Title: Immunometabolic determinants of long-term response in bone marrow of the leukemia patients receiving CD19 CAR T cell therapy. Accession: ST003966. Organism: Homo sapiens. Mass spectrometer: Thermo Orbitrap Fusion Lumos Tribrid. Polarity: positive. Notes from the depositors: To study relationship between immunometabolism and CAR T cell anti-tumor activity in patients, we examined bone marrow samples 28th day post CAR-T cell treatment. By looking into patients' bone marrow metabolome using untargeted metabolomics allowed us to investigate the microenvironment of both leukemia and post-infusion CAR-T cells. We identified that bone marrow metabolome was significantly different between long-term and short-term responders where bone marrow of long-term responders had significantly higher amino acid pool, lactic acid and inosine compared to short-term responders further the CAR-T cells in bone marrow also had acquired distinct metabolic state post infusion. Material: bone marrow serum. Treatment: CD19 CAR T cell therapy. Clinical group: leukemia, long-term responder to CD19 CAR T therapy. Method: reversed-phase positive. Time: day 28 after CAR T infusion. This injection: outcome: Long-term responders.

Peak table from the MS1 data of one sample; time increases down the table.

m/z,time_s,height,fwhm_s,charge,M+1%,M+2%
406.2436,686,2.9e6,13,-,-,-
543.4018,686,2.5e6,4,1,30,-
432.2592,686,2.3e6,20,-,-,-
402.2487,686,2.2e6,26,-,-,-
434.2748,686,2.2e6,18,-,-,-
448.2906,686,2.1e6,16,-,-,-
353.1572,686,2.0e6,9,-,-,-
418.2438,686,2.0e6,31,-,-,-
416.2644,686,2.0e6,22,-,-,-
358.2224,686,2.0e6,21,-,-,-
360.2017,686,1.8e6,17,-,-,-
464.2844,686,1.8e6,26,-,-,-
418.2802,686,1.8e6,16,-,-,-
378.2122,686,1.7e6,30,-,-,-
633.4699,686,1.7e6,4,-,-,-
330.2276,686,1.6e6,29,-,-,-
339.1815,686,1.5e6,4,-,-,-
207.1744,686,1.4e6,3,-,-,-
541.4463,686,1.4e6,8,-,-,-
338.3417,686,1.4e6,4,-,-,-
395.2047,686,1.3e6,11,-,-,-
771.5368,686,1.3e6,5,-,-,-
338.1575,686,1.3e6,9,-,-,-
406.3295,686,1.3e6,2,-,-,-
316.1756,686,1.2e6,30,-,-,-
434.2385,686,1.2e6,20,-,-,-
402.2852,686,1.2e6,13,-,-,-
460.2538,686,1.1e6,16,-,-,-
472.2903,686,1.0e6,17,-,-,-
135.1168,686,9.9e5,15,-,-,-
502.3010,686,9.5e5,23,-,-,-
395.1675,686,9.3e5,13,-,-,-
423.2361,686,9.3e5,8,-,-,-
577.4444,686,9.1e5,4,-,-,-
439.1937,686,9.0e5,6,-,-,-
422.2751,686,9.0e5,12,-,-,-
934.1474,686,7.9e5,6,-,-,-
355.1732,686,7.5e5,7,-,-,-
437.2148,686,7.4e5,18,-,-,-
617.4739,687,4.7e6,4,1,41,-
318.1912,687,4.5e6,27,-,-,-
376.2329,687,4.4e6,19,1,20,-
561.4124,687,3.9e6,4,-,-,-
332.2068,687,3.4e6,22,-,-,-
473.2814,687,3.4e6,3,-,-,-
589.4439,687,3.2e6,4,1,51,-
518.3374,687,2.7e6,3,-,-,-
545.4178,687,2.6e6,3,1,32,-
482.3240,687,2.0e6,15,1,31,-
724.3622,687,2.0e6,3,-,-,-
374.2536,687,2.0e6,29,-,-,-
348.2017,687,1.6e6,21,-,-,-
725.3609,687,1.5e6,4,-,-,-
478.3009,687,1.5e6,15,-,-,-
383.2050,687,1.5e6,9,-,-,-
791.7519,687,1.5e6,11,-,-,-
300.1808,687,1.4e6,31,-,-,-
430.2800,687,1.4e6,25,-,-,-
174.9568,687,1.4e6,4,-,-,-
266.1387,687,1.4e6,25,-,-,-
1000.2864,687,1.3e6,19,1,74,-
961.6112,687,1.3e6,3,-,-,-
425.2149,687,1.1e6,18,-,-,-
309.1312,687,1.1e6,8,-,-,-
587.4288,687,1.1e6,3,-,-,-
488.2853,687,1.0e6,16,-,-,-
864.6015,687,1.0e6,12,-,-,-
533.3815,687,1.0e6,7,-,-,-
450.2697,687,1.0e6,15,-,-,-
714.3332,687,9.4e5,2,-,-,-
123.1168,687,9.2e5,28,-,-,-
631.4544,687,9.2e5,7,-,-,-
376.1964,687,8.7e5,9,-,-,-
400.2695,687,8.3e5,11,-,-,-
635.4850,687,8.0e5,6,-,-,-
285.0945,687,7.6e5,12,-,-,-
875.8601,687,7.6e5,4,-,-,-
467.2254,687,7.5e5,6,-,-,-
577.4822,687,5.4e6,6,1,41,-
517.3864,687,5.3e6,4,1,36,-
346.2224,687,4.3e6,29,-,-,-
495.4043,687,3.3e6,4,1,32,-
420.2594,687,2.9e6,24,1,34,-
679.4392,687,2.2e6,3,-,-,-
446.2749,687,1.7e6,28,-,-,-
477.3932,687,1.7e6,6,-,-,-
998.2879,687,1.6e6,15,-,-,-
512.4312,687,1.3e6,13,-,-,-
304.1757,687,1.2e6,27,-,-,-
453.2094,687,1.1e6,7,-,-,-
348.2381,687,1.1e6,29,-,-,-
534.3273,687,1.0e6,19,-,-,-
346.1859,687,9.4e5,11,-,-,-
383.1678,687,9.4e5,20,-,-,-
506.2964,687,9.1e5,13,-,-,-
425.1784,687,8.4e5,6,-,-,-
436.2540,687,8.0e5,28,-,-,-
811.6035,687,7.2e5,15,-,-,-
225.1853,688,1.0e6,4,-,-,-
474.3061,688,1.3e6,24,-,-,-
